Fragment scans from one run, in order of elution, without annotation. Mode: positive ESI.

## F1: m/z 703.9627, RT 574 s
mass = 365.135, y = 1000;
mass = 366.136, y = 130;
mass = 261.108, y = 121;
mass = 700.487, y = 99;
mass = 309.275, y = 67;
mass = 227.195, y = 62;
mass = 699.990, y = 57;
mass = 173.151, y = 52;
mass = 695.476, y = 40

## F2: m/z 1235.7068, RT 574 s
mass = 1232.813, y = 1000;
mass = 1231.786, y = 884;
mass = 365.129, y = 861;
mass = 402.271, y = 721;
mass = 763.452, y = 698;
mass = 469.328, y = 675;
mass = 402.044, y = 628;
mass = 541.398, y = 628;
mass = 111.042, y = 605;
mass = 697.480, y = 582;
mass = 964.560, y = 582;
mass = 1230.826, y = 582;
mass = 222.088, y = 558;
mass = 256.238, y = 558;
mass = 563.345, y = 558;
mass = 645.547, y = 558;
mass = 943.601, y = 558;
mass = 215.124, y = 535;
mass = 1124.651, y = 535;
mass = 341.269, y = 512;
mass = 366.129, y = 512;
mass = 451.807, y = 512

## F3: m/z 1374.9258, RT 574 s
mass = 1371.039, y = 1000;
mass = 1370.025, y = 688;
mass = 1373.031, y = 536;
mass = 1372.030, y = 288;
mass = 115.112, y = 216;
mass = 261.108, y = 208;
mass = 761.851, y = 200;
mass = 117.088, y = 192;
mass = 284.818, y = 176;
mass = 389.235, y = 176;
mass = 699.480, y = 176;
mass = 947.844, y = 176;
mass = 1042.736, y = 176;
mass = 573.479, y = 168;
mass = 809.057, y = 168;
mass = 1293.993, y = 168;
mass = 1370.338, y = 168;
mass = 250.148, y = 160;
mass = 325.288, y = 160;
mass = 399.183, y = 160;
mass = 469.799, y = 160;
mass = 587.480, y = 160

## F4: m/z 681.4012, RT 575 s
mass = 365.248, y = 1000;
mass = 337.209, y = 518;
mass = 173.206, y = 345;
mass = 366.252, y = 250;
mass = 233.248, y = 189;
mass = 231.267, y = 137;
mass = 115.146, y = 119;
mass = 269.803, y = 118;
mass = 117.128, y = 87;
mass = 289.326, y = 87;
mass = 338.209, y = 81;
mass = 367.253, y = 74;
mass = 678.717, y = 65;
mass = 679.222, y = 65;
mass = 679.721, y = 65;
mass = 337.414, y = 61;
mass = 177.145, y = 60;
mass = 678.786, y = 56;
mass = 307.346, y = 50;
mass = 240.771, y = 49;
mass = 339.215, y = 44

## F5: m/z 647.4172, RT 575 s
mass = 337.208, y = 1000;
mass = 338.211, y = 245;
mass = 213.143, y = 233;
mass = 310.231, y = 201;
mass = 139.119, y = 198;
mass = 455.469, y = 129;
mass = 182.109, y = 123;
mass = 121.099, y = 117;
mass = 269.331, y = 105;
mass = 365.252, y = 99;
mass = 309.230, y = 93;
mass = 645.687, y = 93;
mass = 130.028, y = 87;
mass = 135.124, y = 84;
mass = 457.482, y = 84;
mass = 185.193, y = 81;
mass = 253.151, y = 81;
mass = 289.326, y = 81;
mass = 163.110, y = 78;
mass = 185.145, y = 72;
mass = 383.276, y = 72;
mass = 117.121, y = 69

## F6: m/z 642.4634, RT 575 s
mass = 383.327, y = 1000;
mass = 309.227, y = 963;
mass = 253.149, y = 824;
mass = 327.245, y = 501;
mass = 439.408, y = 418;
mass = 163.126, y = 325;
mass = 161.110, y = 235;
mass = 181.106, y = 232;
mass = 213.140, y = 214;
mass = 639.716, y = 201;
mass = 455.478, y = 195;
mass = 495.483, y = 195;
mass = 384.332, y = 173;
mass = 440.410, y = 167;
mass = 179.128, y = 149;
mass = 310.230, y = 139;
mass = 551.568, y = 139;
mass = 162.115, y = 136;
mass = 235.133, y = 136;
mass = 211.122, y = 133;
mass = 135.120, y = 124;
mass = 343.316, y = 124

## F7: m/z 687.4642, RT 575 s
mass = 685.233, y = 1000;
mass = 685.732, y = 646;
mass = 173.206, y = 481;
mass = 231.267, y = 318;
mass = 115.146, y = 226;
mass = 117.125, y = 187;
mass = 298.836, y = 175;
mass = 240.774, y = 160;
mass = 174.209, y = 126;
mass = 243.252, y = 124;
mass = 272.280, y = 109;
mass = 307.343, y = 107;
mass = 328.359, y = 101;
mass = 337.217, y = 99;
mass = 232.268, y = 94;
mass = 311.316, y = 93;
mass = 295.202, y = 88;
mass = 463.509, y = 88;
mass = 233.246, y = 83;
mass = 272.778, y = 83;
mass = 330.338, y = 83;
mass = 683.655, y = 82

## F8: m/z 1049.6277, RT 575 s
mass = 709.641, y = 1000;
mass = 1046.060, y = 905;
mass = 1048.024, y = 868;
mass = 723.669, y = 698;
mass = 778.711, y = 679;
mass = 923.827, y = 660;
mass = 777.715, y = 641;
mass = 1047.969, y = 547;
mass = 925.827, y = 528;
mass = 589.663, y = 509;
mass = 319.246, y = 490;
mass = 492.391, y = 490;
mass = 211.162, y = 472;
mass = 433.443, y = 472;
mass = 979.016, y = 472;
mass = 101.089, y = 453;
mass = 526.428, y = 453;
mass = 924.828, y = 453;
mass = 469.471, y = 434;
mass = 899.499, y = 434;
mass = 914.976, y = 434;
mass = 257.214, y = 415

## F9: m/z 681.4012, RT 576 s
mass = 365.250, y = 1000;
mass = 337.209, y = 502;
mass = 366.253, y = 394;
mass = 173.207, y = 206;
mass = 338.214, y = 137;
mass = 231.268, y = 106;
mass = 117.127, y = 96;
mass = 240.773, y = 87;
mass = 298.834, y = 85;
mass = 339.220, y = 82;
mass = 269.803, y = 77;
mass = 175.191, y = 73;
mass = 289.329, y = 72;
mass = 233.248, y = 67;
mass = 115.146, y = 65;
mass = 678.716, y = 62;
mass = 405.446, y = 56;
mass = 234.158, y = 54;
mass = 177.148, y = 52;
mass = 243.247, y = 52;
mass = 270.307, y = 51;
mass = 347.385, y = 51

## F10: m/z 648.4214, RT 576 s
mass = 337.209, y = 1000;
mass = 255.312, y = 165;
mass = 261.193, y = 134;
mass = 213.138, y = 113;
mass = 455.469, y = 98;
mass = 457.487, y = 84;
mass = 338.212, y = 82;
mass = 256.315, y = 80;
mass = 385.336, y = 69;
mass = 325.302, y = 67;
mass = 139.121, y = 65;
mass = 307.247, y = 59;
mass = 143.135, y = 56;
mass = 165.155, y = 56;
mass = 344.339, y = 54;
mass = 512.574, y = 54;
mass = 214.146, y = 52;
mass = 309.264, y = 50;
mass = 342.401, y = 50;
mass = 391.358, y = 50;
mass = 644.160, y = 50;
mass = 141.155, y = 48

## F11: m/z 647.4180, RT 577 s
mass = 337.104, y = 1000;
mass = 213.076, y = 355;
mass = 455.335, y = 159;
mass = 365.130, y = 147;
mass = 644.577, y = 143;
mass = 139.074, y = 137;
mass = 214.084, y = 134;
mass = 215.079, y = 134;
mass = 255.231, y = 122;
mass = 496.334, y = 115;
mass = 253.068, y = 109;
mass = 456.345, y = 106;
mass = 326.205, y = 103;
mass = 338.105, y = 94;
mass = 123.081, y = 90;
mass = 440.265, y = 90;
mass = 645.447, y = 90;
mass = 328.150, y = 84;
mass = 167.074, y = 81;
mass = 214.151, y = 81;
mass = 343.208, y = 81;
mass = 597.895, y = 81

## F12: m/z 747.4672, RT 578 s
mass = 205.083, y = 1000;
mass = 251.088, y = 508;
mass = 206.084, y = 429;
mass = 233.080, y = 351;
mass = 744.543, y = 293;
mass = 252.088, y = 283;
mass = 187.073, y = 257;
mass = 745.537, y = 251;
mass = 161.096, y = 230;
mass = 159.080, y = 225;
mass = 270.106, y = 225;
mass = 147.044, y = 204;
mass = 381.233, y = 189;
mass = 745.628, y = 178;
mass = 317.167, y = 173;
mass = 351.103, y = 162;
mass = 147.083, y = 157;
mass = 269.717, y = 157;
mass = 554.382, y = 152;
mass = 615.489, y = 147;
mass = 743.531, y = 147;
mass = 291.720, y = 141

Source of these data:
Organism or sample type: Homo sapiens
Mass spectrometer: maXis
Preparation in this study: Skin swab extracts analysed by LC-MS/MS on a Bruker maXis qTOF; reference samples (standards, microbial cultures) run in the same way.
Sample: material: skin swab
Project: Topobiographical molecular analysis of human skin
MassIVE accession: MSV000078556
